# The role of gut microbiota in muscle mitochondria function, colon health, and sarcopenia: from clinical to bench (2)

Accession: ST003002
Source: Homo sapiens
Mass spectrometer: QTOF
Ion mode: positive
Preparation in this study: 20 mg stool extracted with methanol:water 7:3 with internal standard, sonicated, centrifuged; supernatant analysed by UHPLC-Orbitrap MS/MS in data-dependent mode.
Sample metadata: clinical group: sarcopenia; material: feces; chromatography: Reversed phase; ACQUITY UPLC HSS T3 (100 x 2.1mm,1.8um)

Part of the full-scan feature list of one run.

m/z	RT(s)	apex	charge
250.180	237	2.9e3	-
325.175	239	4.5e3	1
740.462	240	4.9e3	1
347.157	240	3.5e3	1
242.211	241	6.3e3	1
264.195	242	2.5e3	-
146.060	245	2.3e4	1
130.065	245	3.5e3	1
243.091	247	3.5e3	-
611.342	251	7.0e3	1
327.126	251	3.5e3	1
140.107	252	3.5e3	-
509.271	255	3.3e3	1
218.212	258	1.3e4	1
637.323	259	3.0e4	1
185.115	262	6.0e4	1
163.133	262	1.1e4	1
107.070	262	4.1e3	-
89.060	262	3.9e3	-
261.101	262	3.2e3	1
353.207	263	1.3e4	1
375.189	263	2.3e3	1
262.237	265	3.1e3	1
281.005	265	6.3e3	1
470.264	266	1.0e4	1
278.211	266	3.0e3	1
361.173	267	1.3e4	1
699.356	267	1.2e4	1
182.082	267	9.9e3	1
339.191	267	5.2e3	1
164.071	267	4.6e3	-
335.196	267	2.4e3	1
210.113	267	2.1e3	-
455.264	268	2.3e3	1
355.186	268	2.9e3	1
237.154	269	9.6e4	1
178.117	269	2.4e4	1
259.135	269	1.2e4	1
177.110	269	1.1e4	-
473.299	269	9.2e3	1
486.271	269	2.2e3	1
236.147	270	2.4e3	-
611.343	271	1.2e4	1
225.148	271	2.2e3	1
361.173	272	5.9e3	-
182.082	272	5.7e3	-
699.355	272	3.3e3	1
164.071	272	2.6e3	-
339.191	272	2.1e3	-
304.118	274	3.0e3	1
305.186	276	1.9e4	1
323.196	276	6.6e3	1
345.178	276	4.9e3	1
168.102	276	2.2e3	-
319.165	277	2.1e3	1
181.024	277	2.1e3	-
229.141	277	8.3e3	1
207.159	277	6.3e3	1
420.228	278	2.4e3	1
369.202	280	2.2e3	1
491.260	280	3.5e3	1
200.129	280	1.9e3	-
183.078	281	1.9e3	-
595.350	283	1.0e6	1
593.332	283	1.5e4	1
633.298	283	3.2e3	1
617.330	284	1.5e4	1
625.359	287	2.9e4	1
321.181	289	1.6e4	1
343.163	289	4.4e3	1
641.353	289	2.1e3	1
311.146	290	3.3e3	1
211.133	290	3.2e3	-
407.136	292	7.0e3	1
389.205	294	5.1e3	-
625.359	298	6.4e4	1
335.197	298	1.7e4	1
210.113	298	1.2e4	1
357.178	298	3.4e3	1
591.316	299	2.5e3	1
519.234	304	2.3e3	1
498.306	304	1.7e4	1
481.279	304	1.7e4	1
503.261	304	7.8e3	1
655.368	305	2.4e3	1
353.207	307	2.7e3	1
307.096	309	4.7e4	1
243.134	309	9.1e3	1
329.077	309	2.7e3	-
238.063	318	8.5e3	1
409.152	318	4.6e3	1
294.089	318	4.4e3	1
321.181	319	2.6e3	1
335.197	320	1.5e4	1
210.113	320	9.1e3	1
389.204	320	6.5e3	1
411.271	320	5.9e3	1
357.178	320	2.0e3	1
246.243	320	6.9e3	1
481.279	321	1.8e4	1
